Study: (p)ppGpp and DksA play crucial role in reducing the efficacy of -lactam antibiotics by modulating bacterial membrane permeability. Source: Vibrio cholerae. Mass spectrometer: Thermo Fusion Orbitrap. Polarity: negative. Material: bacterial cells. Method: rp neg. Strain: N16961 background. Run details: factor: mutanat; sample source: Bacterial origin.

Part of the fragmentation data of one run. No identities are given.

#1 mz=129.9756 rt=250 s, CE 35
50-100% | 61.9881

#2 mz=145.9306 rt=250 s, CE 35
50-100% | 61.9879
15-50% | 50.2460 54.5573 57.0198 65.8493 71.1510 74.5442 76.8505 83.9484 115.4613

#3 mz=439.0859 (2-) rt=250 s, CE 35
50-100% | 78.9588 128.0350 158.9250 402.9944
15-50% | 96.9693 111.0197 160.0612 289.1038 323.0287 384.9837

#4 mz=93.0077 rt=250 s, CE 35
50-100% | 50.4205 51.0336 52.4939 67.6309 78.9348 80.8822 82.5782

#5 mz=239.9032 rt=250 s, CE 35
50-100% | 58.8987 110.9772 136.1467 184.1282

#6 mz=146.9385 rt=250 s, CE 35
50-100% | 61.9881

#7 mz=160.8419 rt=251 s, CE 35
50-100% | 160.8417
15-50% | 56.8984 70.9238 82.9812 91.9259 104.9859 113.9381 154.1044

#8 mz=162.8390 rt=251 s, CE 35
50-100% | 61.9879 162.8387
15-50% | 57.9496 78.8799

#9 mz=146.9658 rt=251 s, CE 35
50-100% | 61.9881

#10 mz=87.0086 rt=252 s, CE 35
50-100% | 50.3390 54.6480 65.5342 68.0837 77.7268

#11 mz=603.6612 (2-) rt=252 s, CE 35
50-100% | 603.6609
15-50% | 78.9586 158.9251 173.5548 272.9576 402.9940
4-15% | 114.8550 269.1160 384.9844 594.6556

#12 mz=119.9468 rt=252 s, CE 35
50-100% | 61.9881
4-15% | 51.7329 60.1808 79.1509 100.5751 106.7329 112.7109 113.2684

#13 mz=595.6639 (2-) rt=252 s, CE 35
50-100% | 595.6625
15-50% | 78.9587 158.9249 402.9944
4-15% | 96.9691 272.9565 384.9840 442.1941 586.6580 788.3303

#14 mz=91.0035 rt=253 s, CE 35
50-100% | 52.0740 59.0354 59.9301 63.0256 82.0231

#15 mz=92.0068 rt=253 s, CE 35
50-100% | 50.2294 52.8995 53.5946 63.4974 65.3203 71.0631 76.1314 83.0221

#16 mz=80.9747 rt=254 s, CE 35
50-100% | 59.0108 71.5485 72.6870 75.0299

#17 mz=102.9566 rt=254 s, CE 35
50-100% | 62.9846 63.0116 79.9981 93.0176 93.9002

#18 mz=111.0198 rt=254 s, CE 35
50-100% | 61.1129 61.5757 61.6202 70.6397 72.4628 78.8608 111.0192

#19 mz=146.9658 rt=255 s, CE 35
50-100% | 61.9881

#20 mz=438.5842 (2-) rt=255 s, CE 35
50-100% | 78.9587 128.0349 402.9947
15-50% | 96.9691 111.0195 158.9251 272.9569 289.1034 323.0277 438.5840

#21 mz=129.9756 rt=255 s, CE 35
50-100% | 61.9881

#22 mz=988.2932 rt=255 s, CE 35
50-100% | 78.9587 408.0115
15-50% | 134.0466 158.9252 272.9570
4-15% | 96.9690 211.0010 346.0558 426.0228 988.2896

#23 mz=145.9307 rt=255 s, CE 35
50-100% | 61.9880
4-15% | 50.9591 132.9352 137.0469

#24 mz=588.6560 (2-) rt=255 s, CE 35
50-100% | 588.6548
15-50% | 78.9588 158.9251 272.9570 384.9837 402.9947
4-15% | 111.0194 323.0277 428.1789 774.3171

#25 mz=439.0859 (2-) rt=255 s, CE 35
50-100% | 78.9587
15-50% | 111.0193 128.0349 158.9252 160.0614 289.1033 323.0284 384.9842 402.9950 474.1729

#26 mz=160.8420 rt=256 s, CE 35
50-100% | 160.8415
15-50% | 74.0791 99.9758 103.9039 103.9889 104.9858 132.9804

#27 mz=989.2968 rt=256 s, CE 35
50-100% | 78.9588
15-50% | 134.0468 158.9250 228.9926 338.2959 346.0563 408.0118 409.0128 617.2155 851.8605

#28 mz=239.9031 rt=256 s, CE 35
50-100% | 53.9708 82.1020 169.1744 214.8511

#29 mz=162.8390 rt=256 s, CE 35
50-100% | 61.9880 162.8385
15-50% | 95.0845 118.9921

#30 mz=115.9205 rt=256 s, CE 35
50-100% | 51.0948 68.7259 99.9253

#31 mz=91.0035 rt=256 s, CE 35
50-100% | 50.5781 51.3365 57.9109 62.2798 64.1622 64.5604 71.9890 86.8932

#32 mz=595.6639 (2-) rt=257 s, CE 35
50-100% | 595.6631
15-50% | 78.9587 158.9250 402.9948
4-15% | 111.0196 272.9568 323.0283 384.9841 442.1939 603.2626

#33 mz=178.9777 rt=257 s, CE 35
50-100% | 90.9979 134.9876
15-50% | 69.0278 85.0692 89.9664 100.1280 135.1813 178.9776

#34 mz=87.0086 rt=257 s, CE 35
50-100% | 54.7205 55.1326 63.8245 65.0928 87.0083

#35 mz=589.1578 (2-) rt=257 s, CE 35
50-100% | 78.9587 589.1572
15-50% | 111.0195 158.9249 173.5547 272.9572 384.9850 402.9948 428.1775 774.3145

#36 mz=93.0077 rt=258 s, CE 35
50-100% | 79.3339 80.9354 81.9249 88.8201 89.6539 91.3309

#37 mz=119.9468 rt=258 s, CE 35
50-100% | 61.9881
4-15% | 65.0613 89.0030 98.9723 106.0979

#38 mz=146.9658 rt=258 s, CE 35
50-100% | 61.9881

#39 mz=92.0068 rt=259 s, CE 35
50-100% | 54.9415 62.6686 85.9662 88.0229

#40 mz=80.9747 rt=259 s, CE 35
50-100% | 50.7456 51.7450 57.3765 68.2355 75.5954 75.8630

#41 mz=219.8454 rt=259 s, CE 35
50-100% | 173.5431
15-50% | 52.0317 57.0735 60.1440 62.7101 67.8081 69.4464 73.7517 74.1818 93.6285

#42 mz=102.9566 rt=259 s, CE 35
50-100% | 50.4992 58.0933 67.9333 88.4972 89.5157

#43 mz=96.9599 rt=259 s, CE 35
50-100% | 78.9588 96.9598
15-50% | 79.9571
4-15% | 50.1986 50.5084 89.3164

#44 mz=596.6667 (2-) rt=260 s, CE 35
50-100% | 78.9588 158.9250 402.9946 596.6658
15-50% | 96.9693 111.0197 272.9569 323.0284 384.9841 789.3342

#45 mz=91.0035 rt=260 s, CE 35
50-100% | 51.7101 55.6692 65.4641 74.2506 86.3898

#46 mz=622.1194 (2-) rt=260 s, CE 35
50-100% | 78.9588 111.0196 402.9946 456.9143 600.1224 600.6268 622.1185
15-50% | 413.9077 564.5876 571.0902

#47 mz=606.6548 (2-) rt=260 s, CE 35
50-100% | 78.9588 606.6540
15-50% | 158.9250 402.9946 810.3136
4-15% | 111.0197 272.9571 323.0279 424.9767 625.2448

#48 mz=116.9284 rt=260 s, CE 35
50-100% | 99.9255 116.9282
4-15% | 73.0291

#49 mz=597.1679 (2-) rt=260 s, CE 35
50-100% | 78.9587 158.9250 597.1672
15-50% | 96.9693 111.0196 272.9569 384.9829 402.9946 403.9987 587.6616

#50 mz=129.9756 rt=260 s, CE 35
50-100% | 61.9881

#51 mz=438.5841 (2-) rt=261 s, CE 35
50-100% | 78.9587 128.0350 402.9946 438.5834
15-50% | 96.9692 111.0194 158.9252 272.9569 323.0281 384.9843

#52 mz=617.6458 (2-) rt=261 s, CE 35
50-100% | 617.6445
15-50% | 78.9587 424.9767
4-15% | 158.9248 173.5548 339.3565 402.9950 728.8979 782.9772 810.3109

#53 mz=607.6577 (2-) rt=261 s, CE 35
50-100% | 78.9587 402.9946 607.6555
15-50% | 111.0195 158.9251 272.9561 424.9769 811.3163
4-15% | 96.9693 626.2455

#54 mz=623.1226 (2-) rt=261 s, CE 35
50-100% | 78.9585 402.9944 600.6253
15-50% | 96.9692 111.0195 158.9251 456.9149 565.0897 571.5914 601.1276

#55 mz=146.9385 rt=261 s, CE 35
50-100% | 61.9881

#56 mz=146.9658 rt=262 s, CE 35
50-100% | 61.9881

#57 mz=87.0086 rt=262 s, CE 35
50-100% | 50.7050 50.7466 51.1877 74.8272 79.0310 87.0087

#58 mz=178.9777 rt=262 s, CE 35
50-100% | 90.9978 134.9877
15-50% | 58.7143 59.4373 79.1424 99.2508 100.8423 118.4264 173.5545
4-15% | 52.5694

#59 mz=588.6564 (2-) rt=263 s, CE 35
50-100% | 78.9588 588.6553
15-50% | 158.9248 272.9567 384.9843 402.9955 774.3168
4-15% | 111.0195 323.0274 428.1766

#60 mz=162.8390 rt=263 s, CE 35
50-100% | 162.8393
15-50% | 53.0211 61.9880 88.9911 101.8848 151.8070

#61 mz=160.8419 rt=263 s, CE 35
50-100% | 160.8415
15-50% | 82.1099 103.9893 128.8530 132.9804

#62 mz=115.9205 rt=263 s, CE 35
50-100% | 99.9251 115.9204
15-50% | 50.0464 68.9030 74.0243

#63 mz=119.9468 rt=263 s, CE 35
50-100% | 61.9881
4-15% | 57.1776 68.3141 70.4654 79.7378 107.1678

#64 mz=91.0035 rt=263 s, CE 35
50-100% | 53.9536 69.6983 73.4908 76.4504 76.7051 83.5813 85.0968

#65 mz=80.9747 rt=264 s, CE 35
50-100% | 51.2905 51.7094 53.5366 66.2871

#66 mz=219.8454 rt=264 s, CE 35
50-100% | 173.5449
15-50% | 64.3739 82.9882 93.3984 126.4116 206.9254 216.3425

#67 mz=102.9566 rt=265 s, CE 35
50-100% | 53.7616 54.0190 55.0946 60.6111 74.4529 98.0190 99.4942

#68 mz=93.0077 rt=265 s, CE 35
50-100% | 51.8262 52.5581 64.1200 65.6798 68.2865 78.0886 84.6811 91.2167

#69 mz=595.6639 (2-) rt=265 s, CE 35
50-100% | 595.6633
15-50% | 78.9588 158.9251 402.9947
4-15% | 111.0197 272.9569 384.9841 442.1938 603.2629 788.3317

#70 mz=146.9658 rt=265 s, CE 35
50-100% | 61.9881

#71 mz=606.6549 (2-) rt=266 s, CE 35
50-100% | 78.9587 606.6544
15-50% | 158.9249 402.9944
4-15% | 111.0196 272.9566 384.9845 424.9768 625.2440 810.3123

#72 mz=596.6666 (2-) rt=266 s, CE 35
50-100% | 78.9588 158.9250 596.6658
15-50% | 111.0197 272.9569 323.0286 384.9842 402.9945 604.2662 789.3369

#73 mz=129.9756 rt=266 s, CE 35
50-100% | 61.9881

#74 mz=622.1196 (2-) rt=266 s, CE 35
50-100% | 78.9586 111.0194 402.9935 413.9086 456.9140 600.1237 600.6289 622.1203
15-50% | 173.5321 173.5668

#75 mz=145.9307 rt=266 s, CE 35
50-100% | 61.9879
15-50% | 52.9865 78.0053 88.1136 117.0116 121.0041

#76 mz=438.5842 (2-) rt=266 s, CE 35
50-100% | 78.9588 128.0352 402.9944
15-50% | 96.9692 111.0196 158.9249 272.9572 323.0288 438.5828 474.1717

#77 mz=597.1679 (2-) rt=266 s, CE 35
50-100% | 78.9588 158.9250 597.1670
15-50% | 96.9690 111.0194 272.9570 384.9837 402.9954 442.1945
4-15% | 403.9974

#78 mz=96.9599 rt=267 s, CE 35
50-100% | 78.9587 79.9570 96.9597
4-15% | 55.9173

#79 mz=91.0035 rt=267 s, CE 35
50-100% | 53.7428 54.7804 80.3144 83.8697

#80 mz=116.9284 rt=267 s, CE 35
50-100% | 99.9255 116.9282
15-50% | 73.0292
4-15% | 59.0133

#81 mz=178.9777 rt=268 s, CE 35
50-100% | 90.9978 134.9875
15-50% | 71.0966 178.9776
4-15% | 62.8835 70.9010

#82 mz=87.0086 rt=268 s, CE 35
50-100% | 51.2313 73.8938 83.8130

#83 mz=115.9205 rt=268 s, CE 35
50-100% | 53.7993 59.6174 63.3627 64.3362 89.2689 97.3274 99.9254 105.0903 105.4321 110.4259

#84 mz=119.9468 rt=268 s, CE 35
50-100% | 61.9881
4-15% | 53.7973 62.1692 71.1997 74.8498 83.3575 83.5213 87.7054 95.2240 112.3947

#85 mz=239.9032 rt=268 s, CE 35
50-100% | 57.1133 71.6340 73.5254 76.2271 76.4518 79.2279 88.2368 104.7913 108.8540

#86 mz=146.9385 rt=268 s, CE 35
50-100% | 61.9881

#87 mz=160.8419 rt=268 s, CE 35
50-100% | 160.8415
15-50% | 86.0719 132.9810 149.9774 149.9847 150.0001 150.0082 158.0104

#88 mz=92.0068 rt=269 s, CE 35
50-100% | 54.2597 59.2526 67.7344 73.8792 75.0469 76.6676 78.8151 84.7682 86.8103 87.1299

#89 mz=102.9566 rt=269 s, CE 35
50-100% | 50.9262 52.4093 56.3487 65.5003 70.8600 71.8351 85.5636

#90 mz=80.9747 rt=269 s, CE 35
50-100% | 52.0312 54.9166 56.0737 57.0793 59.0824 59.9007 71.8891 71.8912 72.9357 77.0155

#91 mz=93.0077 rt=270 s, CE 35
50-100% | 56.1152 57.2064 72.9408 86.9416 89.6340 91.1509

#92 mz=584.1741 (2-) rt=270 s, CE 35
50-100% | 78.9587
15-50% | 173.5426
4-15% | 96.9690 107.3504 138.7994 259.7485 629.5657 662.5626 694.0430 1081.4874

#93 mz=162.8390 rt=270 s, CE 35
50-100% | 61.9879 162.8386
15-50% | 139.1386 157.1700

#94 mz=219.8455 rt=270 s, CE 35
50-100% | 129.8670 173.5438
15-50% | 62.2265 67.4936 68.2464 69.1822 73.4730 85.6180 162.5059 169.4556

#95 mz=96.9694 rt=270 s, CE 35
50-100% | 78.9587 79.9570
4-15% | 61.9531 68.0397 82.9522 93.0915

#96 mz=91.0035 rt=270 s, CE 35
50-100% | 51.9294 51.9987 54.0183 58.9817

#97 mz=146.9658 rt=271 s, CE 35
50-100% | 61.9881

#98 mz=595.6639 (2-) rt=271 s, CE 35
50-100% | 595.6633
15-50% | 78.9588 158.9251 402.9948
4-15% | 111.0196 272.9569 384.9841 442.1940 603.2627 788.3312

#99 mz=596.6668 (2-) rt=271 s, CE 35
50-100% | 78.9587 158.9250 402.9948 596.6655
15-50% | 111.0197 272.9570 323.0282 384.9844 403.9984
4-15% | 789.3385

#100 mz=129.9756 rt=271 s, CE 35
50-100% | 61.9881

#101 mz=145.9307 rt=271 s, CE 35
50-100% | 61.9880
15-50% | 50.7987 53.1769 62.1824 70.3352 79.3532 90.5422 94.1293 107.6543 143.3128

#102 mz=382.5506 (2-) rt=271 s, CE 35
50-100% | 78.9587
15-50% | 134.0468
4-15% | 96.9690 158.9248 211.0010 272.9569 315.0229 339.0782 357.0886 686.1409

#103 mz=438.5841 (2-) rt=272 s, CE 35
50-100% | 78.9587 128.0348 402.9937 438.5832
15-50% | 96.9692 111.0195 158.9251 289.1048 323.0285 474.1740

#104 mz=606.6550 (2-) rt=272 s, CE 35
50-100% | 78.9587 606.6542
15-50% | 158.9248 323.0289 402.9941
4-15% | 111.0196 384.9843 482.1869 625.2463 810.3141

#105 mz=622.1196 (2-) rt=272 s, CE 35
50-100% | 78.9585 402.9948 600.1248
15-50% | 111.0196 322.2993 344.8860 456.9140 564.5870 600.6286 830.2341

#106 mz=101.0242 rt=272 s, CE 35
50-100% | 57.0342 58.7576 59.4423 62.9225 63.7353 91.7780 96.0070 98.2167

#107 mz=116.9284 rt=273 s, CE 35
50-100% | 99.9255 116.9282
4-15% | 59.0134 73.0290

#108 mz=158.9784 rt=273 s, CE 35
50-100% | 102.9884 130.9832
15-50% | 60.0599 68.9953 104.9312
4-15% | 62.9818 152.1278 152.1477

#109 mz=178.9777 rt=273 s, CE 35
50-100% | 90.9978 134.9878
15-50% | 101.9583 112.8805 128.9498 129.0091 178.9778
4-15% | 88.1176

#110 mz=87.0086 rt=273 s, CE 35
50-100% | 67.2148 68.6743 81.8982 83.0597

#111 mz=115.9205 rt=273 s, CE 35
50-100% | 74.0243 98.0243 99.9255 115.9203

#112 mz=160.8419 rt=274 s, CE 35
50-100% | 104.9858 160.8418
15-50% | 53.9581 117.0319 132.9806 142.0198

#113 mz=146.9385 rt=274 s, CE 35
50-100% | 61.9881

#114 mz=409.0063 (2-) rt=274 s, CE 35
50-100% | 78.9587
15-50% | 150.0004
4-15% | 61.8302 71.7196 78.9354 222.4977 246.2301 371.8856 419.2534 739.0530

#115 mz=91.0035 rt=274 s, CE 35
50-100% | 58.1801 58.9396 64.5266

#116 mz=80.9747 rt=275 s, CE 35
50-100% | 61.9951 74.9343 78.8970 79.0510

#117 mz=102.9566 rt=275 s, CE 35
50-100% | 62.5784 73.2323 78.3131 85.6271 87.5354 90.3086 100.0960

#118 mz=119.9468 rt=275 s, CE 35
50-100% | 61.9880
4-15% | 56.3643 57.0613 88.2573 92.0962
